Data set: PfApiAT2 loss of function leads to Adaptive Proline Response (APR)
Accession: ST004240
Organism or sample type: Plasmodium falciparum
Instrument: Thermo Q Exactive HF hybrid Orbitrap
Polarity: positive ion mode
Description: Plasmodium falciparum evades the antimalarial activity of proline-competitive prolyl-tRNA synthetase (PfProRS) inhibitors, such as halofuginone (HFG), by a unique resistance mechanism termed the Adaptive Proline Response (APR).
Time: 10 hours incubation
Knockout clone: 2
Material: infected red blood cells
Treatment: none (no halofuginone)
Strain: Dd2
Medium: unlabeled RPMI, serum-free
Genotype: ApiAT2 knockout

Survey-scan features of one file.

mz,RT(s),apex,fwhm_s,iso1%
141.958,367,3.7e6,1,-
455.188,367,4.4e6,3,19
287.146,367,4.4e6,6,11
144.982,369,9.5e6,5,4
74.096,369,7.6e6,3,-
137.046,372,4.4e6,2,-
74.096,373,8.1e6,1,-
158.027,377,7.0e6,2,-
74.096,379,9.4e6,2,-
158.027,380,6.9e6,4,-
158.027,384,7.3e6,7,-
74.096,387,1.1e7,5,5
74.096,389,1.1e7,2,-
158.027,389,7.0e6,3,-
124.087,390,6.4e6,5,7
74.096,392,8.8e6,1,-
74.096,393,8.2e6,2,-
74.096,394,6.3e6,1,-
158.027,395,6.1e6,2,-
766.572,395,3.8e6,3,46
782.568,398,4.5e7,4,49
780.552,398,1.9e7,3,46
428.373,400,6.6e6,3,25
744.589,400,3.9e6,3,-
87.399,400,5.0e6,4,-
786.599,400,1.0e8,4,47
788.613,400,1.0e8,5,45
784.583,400,4.5e7,4,46
87.623,400,4.6e6,4,-
84.508,402,7.5e6,3,-
774.598,402,1.4e7,5,50
772.583,402,4.3e6,5,50
84.508,404,1.3e7,3,-
84.619,404,7.2e6,4,-
760.583,405,3.3e8,5,45
758.567,405,7.7e7,5,45
84.284,405,3.6e6,3,-
84.508,405,1.6e7,3,-
762.589,406,4.3e7,5,20
746.569,406,2.9e7,3,46
